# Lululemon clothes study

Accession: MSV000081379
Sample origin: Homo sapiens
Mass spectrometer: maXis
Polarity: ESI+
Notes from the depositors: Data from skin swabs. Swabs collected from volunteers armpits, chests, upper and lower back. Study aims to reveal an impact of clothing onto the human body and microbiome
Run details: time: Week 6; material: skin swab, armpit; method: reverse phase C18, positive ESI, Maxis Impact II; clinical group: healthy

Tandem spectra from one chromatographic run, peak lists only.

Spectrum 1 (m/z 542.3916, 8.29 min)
81.0323 20
101.0960 35
115.0738 33
115.1104 86
117.0919 62
118.0908 20
159.1355 21
173.1130 28
173.1539 100
174.1564 18
175.1342 43
193.1452 22
214.1545 40
231.1949 59
233.1730 53
249.2069 22
311.2201 19
331.2083 30
347.2830 18
369.2636 25
427.2989 18
429.2847 18

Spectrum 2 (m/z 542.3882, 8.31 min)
81.0321 25
115.0768 12
115.1121 100
116.1134 12
117.0915 87
173.1532 94
174.1566 23
175.1324 39
176.1356 9
185.1339 16
191.1625 10
214.1530 13
231.1927 43
233.1771 36
243.1749 18
307.2502 13
311.2164 10
369.2569 11
387.2668 10
430.2719 9
485.3574 9
487.3226 9

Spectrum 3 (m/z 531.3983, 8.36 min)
99.0850 7
101.0957 11
115.0768 9
115.1114 38
116.1172 6
117.0674 5
117.0910 100
117.1320 5
118.0959 10
119.0937 6
157.1232 8
173.1534 35
175.1331 65
231.1963 8
233.1735 26
235.1781 8
291.1805 6
291.2136 11
309.2173 7
349.2516 6
407.3046 8
483.3595 11

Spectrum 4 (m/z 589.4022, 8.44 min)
194.9959 9
209.1080 10
220.1529 9
233.1151 9
247.1300 10
277.2188 10
282.0508 9
347.2516 9
379.0387 11
389.2414 8
389.3121 8
414.3837 9
427.3589 9
429.3745 9
553.2967 10
553.8777 14
570.0497 13
570.7409 9
574.7157 10
587.3268 24
587.5444 30
589.4072 100

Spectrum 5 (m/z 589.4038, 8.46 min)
80.9495 13
179.0991 13
184.0771 20
243.1083 13
259.1572 15
297.3368 15
305.1378 12
335.2193 16
339.1871 15
345.2251 16
399.3055 15
407.1795 15
427.3540 15
430.3618 14
553.3677 13
553.8831 13
578.7769 15
581.3813 15
587.3874 19
587.4329 13
587.5441 40
589.4088 100

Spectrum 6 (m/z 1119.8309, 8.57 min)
115.1109 22
117.0901 14
173.1526 100
174.1593 14
177.1509 8
191.1600 20
191.1643 15
231.1967 31
233.1745 13
234.1774 8
247.1895 8
249.2080 14
289.2313 17
289.2544 9
307.2472 19
308.2529 12
309.2256 9
365.2853 14
366.2757 9
599.4405 9
639.4727 11
1119.8389 21

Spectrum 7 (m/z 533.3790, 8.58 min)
115.1054 11
155.0838 9
164.1149 8
173.1525 7
210.1199 6
214.0118 6
226.9565 9
237.2195 7
249.1408 6
252.1170 7
261.2384 10
275.1238 6
275.1568 9
276.1289 6
296.2591 7
371.2203 10
478.3680 6
495.3818 6
517.3480 17
519.2930 8
531.3706 7
533.3818 100

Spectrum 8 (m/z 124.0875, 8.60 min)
123.0901 15
124.0878 100
124.1529 16

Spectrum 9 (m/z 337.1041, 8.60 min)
175.1711 7
235.1295 13
290.2098 8
319.2221 10
335.1883 10
335.1988 15
337.1037 100

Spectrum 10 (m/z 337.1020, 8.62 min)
160.1213 17
197.1738 15
205.0529 4
236.1533 13
277.1989 15
334.9892 10
335.1605 16
335.2334 10
337.1060 100

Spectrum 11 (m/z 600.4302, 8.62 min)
81.0306 27
99.0784 13
101.0964 21
115.1111 95
117.0915 63
118.0960 18
173.1536 100
174.1584 20
175.1325 56
185.1335 16
231.1954 25
233.1748 60
243.1780 19
249.2022 17
289.2375 15
291.2137 24
301.2226 13
371.2385 17
388.2793 13
428.3012 13
429.2794 29
543.3861 14

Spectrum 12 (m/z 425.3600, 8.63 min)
87.0463 17
163.1469 10
184.8873 21
203.1751 17
229.1821 13
249.0685 18
253.2059 23
254.2210 15
255.2127 10
271.2103 17
275.2461 12
309.1021 13
339.1903 13
339.2967 19
339.3333 14
393.3659 15
405.3515 13
407.3749 14
419.2626 27
419.9378 23
423.2601 19
425.3608 100

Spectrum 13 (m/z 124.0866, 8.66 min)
124.0873 100
124.2927 9

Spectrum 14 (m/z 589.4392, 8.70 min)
99.0799 15
101.0958 13
108.0912 6
115.0891 8
115.1118 86
116.1155 7
117.0909 100
118.0936 7
133.1254 5
173.1526 78
174.1519 12
175.1326 70
176.1358 10
215.1653 11
231.1624 11
231.1966 7
233.1741 41
234.1772 10
251.1812 6
291.2169 26
349.2680 12
407.2940 8

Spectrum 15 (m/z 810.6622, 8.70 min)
95.0424 24
145.1210 100
145.1450 31
175.1501 23
218.1808 24
258.1516 29
289.2367 59
290.2506 23
378.4099 23
398.4265 23
414.4316 30
415.4353 50
610.3868 24
612.4106 31
708.3176 25
742.3354 26
775.5474 23
793.6253 32
794.6050 26
794.6452 28
808.0363 32
810.6639 29

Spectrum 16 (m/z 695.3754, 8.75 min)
115.1128 10
167.1084 10
173.1537 9
190.8966 10
367.2487 8
378.2718 8
414.3314 9
549.4254 9
596.8729 9
611.4260 100
611.6764 9
611.9241 77
612.4268 34
612.4745 10
612.9478 9
613.4261 9
626.9006 9
661.4704 10
678.4962 9
691.9788 11
692.4803 11
693.5041 13

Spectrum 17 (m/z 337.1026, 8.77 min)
93.0742 13
95.0831 15
100.0655 10
125.1311 14
274.1900 13
291.2521 7
319.1578 11
321.2639 16
335.1971 12
337.1043 100

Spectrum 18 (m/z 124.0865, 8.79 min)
123.0943 7
123.9597 10
124.0349 7
124.0872 100

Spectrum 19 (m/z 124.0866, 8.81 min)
123.1010 14
124.0374 18
124.0881 100
124.1860 7

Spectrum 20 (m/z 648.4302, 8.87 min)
115.1140 71
173.1557 43
174.1584 38
175.1384 39
211.0275 31
233.1722 39
247.0518 33
251.1820 23
263.0797 25
286.1864 25
289.1555 22
347.2856 23
349.2585 30
425.1798 22
555.3833 22
637.4048 22
645.4678 22
645.9504 22
646.4362 33
646.4492 67
646.9269 47
648.4310 100

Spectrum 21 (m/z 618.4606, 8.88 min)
97.0976 9
101.0956 18
115.0748 16
115.1125 50
117.0914 100
118.0966 13
119.0974 9
157.1218 7
173.1533 61
174.1586 11
175.1328 83
175.1649 8
176.1362 9
231.1952 9
233.1740 65
234.1791 8
251.1841 7
291.2153 26
309.2238 9
349.2598 11
407.2952 10
425.3128 7

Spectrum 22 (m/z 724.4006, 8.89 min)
172.1427 3
189.1479 4
285.2879 3
300.0973 3
331.2024 3
338.2341 3
361.2246 3
551.3223 4
631.5164 4
633.5549 4
639.6135 3
640.4446 100
640.9469 82
641.2828 3
641.4459 24
641.9492 12
642.4634 7
642.9504 3
647.7137 3
698.1830 3
720.9974 3
722.5182 4

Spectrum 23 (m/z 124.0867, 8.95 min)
123.0922 26
123.9643 10
124.0888 100

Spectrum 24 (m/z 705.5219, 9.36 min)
97.0997 14
101.0981 17
115.0816 22
115.1125 86
117.0900 88
157.1255 14
173.1554 100
173.1815 13
175.1313 74
193.1318 13
214.1636 13
231.1570 22
231.1932 48
233.1754 38
234.1778 40
255.2283 15
290.7291 14
291.2171 36
309.2802 28
350.2633 19
367.2619 17
629.4311 14

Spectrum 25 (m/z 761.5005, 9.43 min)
101.0764 6
110.0564 5
173.1525 8
253.2249 5
613.3809 6
619.4674 5
660.4608 5
724.4991 5
726.8166 5
727.5080 72
728.0079 100
728.2723 5
728.5090 30
728.6700 6
728.8743 6
729.0133 31
729.5278 7
729.6165 6
757.5291 7
758.0411 6
758.3776 6
759.5394 10

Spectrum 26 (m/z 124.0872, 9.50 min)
123.0919 18
123.9622 14
124.0879 100

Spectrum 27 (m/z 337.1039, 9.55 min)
190.9021 12
209.0679 25
273.1393 17
337.1063 100

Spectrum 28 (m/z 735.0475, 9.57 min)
101.0980 48
115.0712 18
115.1126 87
117.0901 96
135.1075 17
159.1326 22
173.1535 100
175.1330 76
176.1359 21
231.1954 17
233.1754 37
233.2034 17
235.1965 15
256.1745 20
289.2402 20
292.2183 17
309.2353 19
314.1611 20
349.2606 21
407.3005 16
608.7735 19
732.6333 16

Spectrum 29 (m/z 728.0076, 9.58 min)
115.1127 18
151.1143 18
173.1517 19
174.1682 23
182.8765 15
215.1438 18
216.1235 20
231.1945 16
243.1696 24
374.2464 27
503.3167 15
590.5062 20
647.9767 21
685.8452 16
704.9659 16
713.5366 17
724.4822 25
725.1623 27
725.5268 23
726.0657 22
726.4999 17
728.0121 100

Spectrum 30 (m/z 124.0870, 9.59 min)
102.8171 5
124.0858 100
